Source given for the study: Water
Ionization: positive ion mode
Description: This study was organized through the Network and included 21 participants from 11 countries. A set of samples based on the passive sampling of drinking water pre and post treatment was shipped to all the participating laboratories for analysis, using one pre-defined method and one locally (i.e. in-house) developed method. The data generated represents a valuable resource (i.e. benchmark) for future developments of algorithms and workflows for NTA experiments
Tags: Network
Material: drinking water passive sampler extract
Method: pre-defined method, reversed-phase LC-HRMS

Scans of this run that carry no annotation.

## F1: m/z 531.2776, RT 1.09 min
<peaks>
58.065|8
62.981|8
67.029|7
77.038|5
80.947|9
104.992|11
128.954|100
164.920|73
306.852|26
448.782|8
</peaks>

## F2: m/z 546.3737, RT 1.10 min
<peaks>
62.982|10
104.992|100
121.051|10
128.954|78
164.920|42
186.995|30
246.923|10
268.998|34
292.959|8
306.851|14
</peaks>

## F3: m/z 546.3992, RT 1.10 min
<peaks>
62.981|8
76.997|6
104.992|100
128.954|92
164.920|33
186.995|41
246.924|9
268.999|46
292.959|6
306.852|11
</peaks>

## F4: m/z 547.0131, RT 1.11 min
<peaks>
104.992|67
128.954|14
164.920|5
186.995|42
268.999|100
270.002|6
292.959|7
351.001|4
433.004|20
515.008|20
</peaks>

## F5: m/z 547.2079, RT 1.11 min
<peaks>
104.992|89
128.954|21
164.920|8
186.995|59
246.924|6
268.999|100
270.002|6
292.960|7
433.004|22
515.008|19
</peaks>

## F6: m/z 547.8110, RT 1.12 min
<peaks>
104.992|50
128.953|5
186.996|37
268.999|100
270.002|6
292.959|4
351.001|5
433.004|28
515.007|30
516.010|3
</peaks>

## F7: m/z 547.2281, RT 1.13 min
<peaks>
104.992|87
128.954|13
164.920|5
186.995|57
268.999|100
270.002|6
292.959|6
351.001|5
433.004|26
515.008|24
</peaks>

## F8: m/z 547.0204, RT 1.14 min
<peaks>
104.993|89
128.954|10
186.996|57
268.999|100
270.002|6
292.960|6
328.926|4
351.001|5
433.004|27
515.007|25
</peaks>

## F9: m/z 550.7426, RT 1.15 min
<peaks>
104.992|43
186.995|36
268.999|100
270.002|5
292.959|3
351.001|6
433.004|36
434.008|3
515.007|41
516.011|5
</peaks>

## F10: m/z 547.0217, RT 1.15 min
<peaks>
104.992|84
128.953|7
186.995|54
268.999|100
270.002|6
292.960|5
351.001|6
433.004|30
515.007|28
516.010|3
</peaks>

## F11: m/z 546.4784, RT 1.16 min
<peaks>
104.992|39
186.996|34
268.999|100
270.002|5
292.960|2
351.001|7
433.004|39
434.008|4
515.007|46
516.010|6
</peaks>

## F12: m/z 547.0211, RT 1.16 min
<peaks>
104.992|79
128.953|5
186.995|53
268.999|100
270.002|6
292.960|4
351.001|7
433.004|34
515.007|33
516.010|4
</peaks>

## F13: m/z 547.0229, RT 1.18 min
<peaks>
104.992|76
128.953|3
186.995|49
268.999|100
270.002|5
292.959|3
351.001|7
433.004|36
515.007|37
516.011|4
</peaks>

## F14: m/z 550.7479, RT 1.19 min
<peaks>
104.993|41
186.996|33
268.999|100
270.002|6
351.002|7
433.005|42
434.008|4
515.008|54
516.011|6
</peaks>

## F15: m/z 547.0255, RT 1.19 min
<peaks>
104.992|75
128.954|3
186.996|49
268.999|100
270.002|6
351.002|7
433.004|36
434.008|3
515.008|38
516.011|4
</peaks>

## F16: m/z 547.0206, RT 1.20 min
<peaks>
104.993|40
186.995|34
268.999|100
270.002|6
351.001|8
433.004|43
434.007|4
515.007|55
516.011|6
</peaks>

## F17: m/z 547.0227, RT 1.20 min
<peaks>
104.992|73
128.953|3
186.995|49
268.999|100
270.002|6
351.001|7
433.004|36
434.007|4
515.007|38
516.010|4
</peaks>

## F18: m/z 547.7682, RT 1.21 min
<peaks>
104.993|40
186.996|34
268.999|100
270.002|6
351.001|7
433.004|42
434.008|4
515.007|53
516.011|7
</peaks>

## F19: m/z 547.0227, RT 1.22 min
<peaks>
104.993|75
128.954|3
186.996|50
268.999|100
270.002|5
351.001|7
433.004|37
434.007|4
515.007|37
516.011|5
</peaks>

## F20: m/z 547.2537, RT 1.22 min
<peaks>
104.993|40
121.051|2
186.996|33
268.999|100
270.002|5
351.001|7
433.004|42
434.008|4
515.007|52
516.011|6
</peaks>

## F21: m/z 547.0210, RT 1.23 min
<peaks>
104.992|76
128.954|3
186.996|49
268.999|100
270.002|5
351.002|7
433.004|37
434.007|4
515.007|38
516.011|4
</peaks>

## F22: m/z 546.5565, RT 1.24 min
<peaks>
104.992|43
121.051|2
186.995|35
268.999|100
270.002|5
351.001|7
433.004|41
434.007|4
515.007|53
516.010|6
</peaks>

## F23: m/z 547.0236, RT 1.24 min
<peaks>
104.992|79
128.953|3
186.996|50
268.999|100
270.002|6
351.002|8
433.005|37
434.007|4
515.007|40
516.010|5
</peaks>

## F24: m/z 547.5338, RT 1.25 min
<peaks>
104.993|44
186.995|36
268.999|100
270.002|6
351.001|7
433.004|43
434.007|4
515.007|54
516.011|6
</peaks>

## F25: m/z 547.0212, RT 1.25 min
<peaks>
104.992|79
128.953|3
186.995|49
268.999|100
270.002|5
351.001|7
433.004|37
434.007|4
515.007|40
516.011|5
</peaks>

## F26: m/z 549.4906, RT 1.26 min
<peaks>
104.992|47
186.996|36
268.999|100
270.002|6
351.002|7
433.004|41
434.007|3
515.007|52
516.011|6
</peaks>

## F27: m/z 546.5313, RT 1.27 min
<peaks>
104.992|81
128.954|3
186.996|50
268.999|100
270.002|6
351.001|7
433.004|37
434.007|4
515.007|39
516.011|5
</peaks>

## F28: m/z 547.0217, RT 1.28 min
<peaks>
104.992|49
186.995|34
268.998|100
270.002|5
351.001|7
433.004|40
434.007|4
515.007|50
516.010|6
</peaks>

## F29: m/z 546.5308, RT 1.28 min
<peaks>
104.992|82
128.953|3
186.995|49
268.998|100
270.002|6
351.001|7
433.004|36
434.007|3
515.007|39
516.010|4
</peaks>

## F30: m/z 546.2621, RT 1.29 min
<peaks>
104.992|48
121.051|2
186.996|36
268.999|100
270.002|5
351.001|7
433.004|39
434.007|4
515.007|49
516.011|6
</peaks>

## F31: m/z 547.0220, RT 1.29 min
<peaks>
104.992|84
128.953|3
186.995|51
268.999|100
270.002|5
351.002|7
433.005|36
434.007|4
515.008|38
516.010|4
</peaks>

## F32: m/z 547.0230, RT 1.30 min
<peaks>
104.992|47
121.051|3
186.996|36
268.999|100
270.002|6
351.001|7
433.004|38
434.007|4
515.007|49
516.011|5
</peaks>

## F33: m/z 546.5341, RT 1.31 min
<peaks>
104.992|87
128.954|3
186.996|51
268.999|100
270.002|6
351.001|8
433.004|37
434.007|3
515.008|38
516.011|5
</peaks>

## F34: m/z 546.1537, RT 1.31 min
<peaks>
104.993|45
121.051|3
186.996|34
268.999|100
270.002|6
351.001|7
433.005|39
434.008|4
515.008|51
516.011|6
</peaks>

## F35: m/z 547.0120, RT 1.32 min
<peaks>
104.992|80
128.954|3
186.995|49
268.999|100
270.002|6
351.001|7
433.004|37
434.007|4
515.007|37
516.010|4
</peaks>

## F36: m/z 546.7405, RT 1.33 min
<peaks>
104.993|41
186.996|36
268.999|100
270.002|6
284.973|3
351.002|7
433.005|39
434.008|4
515.008|48
516.011|6
</peaks>

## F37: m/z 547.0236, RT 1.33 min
<peaks>
104.993|90
128.954|7
186.996|56
268.999|100
270.002|6
284.973|5
292.960|5
351.001|6
433.004|31
515.007|29
</peaks>

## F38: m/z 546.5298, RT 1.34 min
<peaks>
104.993|96
128.954|17
186.996|60
268.999|100
270.002|6
284.972|5
292.960|9
351.001|5
433.005|27
515.008|26
</peaks>

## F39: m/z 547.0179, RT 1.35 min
<peaks>
104.992|48
128.954|8
186.996|39
268.999|100
270.002|6
284.972|3
292.960|7
351.001|5
433.004|27
515.007|27
</peaks>

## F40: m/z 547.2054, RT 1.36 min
<peaks>
104.993|99
128.954|26
164.920|6
186.996|61
246.924|6
268.999|100
270.002|5
292.960|10
433.005|22
515.008|20
</peaks>

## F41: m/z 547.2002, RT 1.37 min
<peaks>
104.992|100
128.954|34
164.920|9
186.996|63
246.924|7
268.999|100
270.002|6
292.960|10
433.005|20
515.008|17
</peaks>

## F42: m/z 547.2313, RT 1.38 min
<peaks>
104.992|58
128.954|16
164.920|4
186.995|42
268.999|100
270.002|5
292.960|10
351.001|4
433.004|20
515.007|19
</peaks>

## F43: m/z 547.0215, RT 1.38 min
<peaks>
104.992|100
128.954|44
164.920|11
186.995|58
246.924|7
268.999|91
292.960|10
328.926|5
433.004|15
515.007|14
</peaks>

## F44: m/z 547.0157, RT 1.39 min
<peaks>
104.992|67
128.954|22
164.920|6
186.996|43
268.999|100
270.002|6
292.959|11
351.001|4
433.004|18
515.007|17
</peaks>

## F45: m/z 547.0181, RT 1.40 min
<peaks>
64.977|6
104.992|100
128.954|54
164.921|13
186.996|58
246.924|7
268.999|86
292.959|10
433.004|13
515.007|12
</peaks>

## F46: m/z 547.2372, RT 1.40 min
<peaks>
104.992|76
128.954|30
164.920|9
186.996|44
246.924|5
268.998|100
270.002|5
292.959|13
433.004|18
515.007|17
</peaks>

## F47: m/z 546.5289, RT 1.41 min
<peaks>
64.977|7
104.992|100
128.954|66
164.920|16
186.996|53
246.924|7
268.999|76
292.959|9
433.004|11
515.007|11
</peaks>

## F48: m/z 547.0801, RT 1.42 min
<peaks>
104.992|89
128.954|40
164.920|11
186.996|50
246.924|5
268.999|100
270.002|5
292.960|14
433.004|18
515.007|17
</peaks>

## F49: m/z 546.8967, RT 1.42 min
<peaks>
64.977|8
104.992|100
128.954|81
164.920|19
186.996|49
246.924|8
268.999|67
292.960|9
433.004|10
515.007|9
</peaks>

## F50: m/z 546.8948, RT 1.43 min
<peaks>
104.992|100
128.954|54
164.920|15
186.996|51
246.924|6
268.999|99
270.002|6
292.959|15
433.004|17
515.007|16
</peaks>

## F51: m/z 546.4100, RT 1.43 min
<peaks>
64.977|9
104.992|100
128.954|96
164.920|23
186.995|45
246.923|7
268.999|57
292.960|8
433.004|9
515.007|7
</peaks>

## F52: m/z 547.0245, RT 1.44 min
<peaks>
104.993|100
121.051|8
128.954|61
164.920|18
186.996|48
268.999|87
292.959|14
328.926|6
433.004|15
515.007|13
</peaks>

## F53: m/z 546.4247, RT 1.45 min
<peaks>
64.977|8
104.992|89
128.954|100
164.920|22
186.995|36
246.924|7
268.999|42
292.960|7
306.852|6
433.004|5
</peaks>

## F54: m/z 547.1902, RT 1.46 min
<peaks>
62.981|7
104.992|100
121.051|8
128.954|64
164.920|19
186.995|42
268.999|74
292.959|13
433.004|12
515.007|9
</peaks>

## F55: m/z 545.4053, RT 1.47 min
<peaks>
62.981|4
64.977|9
104.992|62
128.954|100
164.920|22
186.995|21
246.924|5
268.998|18
292.959|5
306.852|5
</peaks>

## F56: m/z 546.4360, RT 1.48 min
<peaks>
62.981|8
64.977|6
104.992|100
121.051|9
128.954|81
164.920|25
186.995|39
246.923|7
268.998|51
292.960|14
</peaks>

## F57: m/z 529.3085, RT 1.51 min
<peaks>
62.982|3
64.977|8
67.029|4
104.992|37
128.954|100
164.920|20
186.995|9
246.924|4
268.998|6
306.852|6
</peaks>

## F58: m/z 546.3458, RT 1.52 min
<peaks>
62.981|3
64.977|9
67.029|4
104.992|33
128.954|100
164.920|22
186.995|8
246.923|4
268.998|4
306.851|5
</peaks>

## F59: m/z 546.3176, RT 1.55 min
<peaks>
62.981|3
64.977|9
67.029|3
104.992|26
128.954|100
164.920|20
186.995|5
246.924|3
268.998|3
306.852|5
</peaks>

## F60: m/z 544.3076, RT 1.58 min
<peaks>
58.065|2
62.981|3
64.977|10
67.029|3
104.992|25
128.954|100
164.920|19
186.995|4
246.924|3
306.852|4
</peaks>
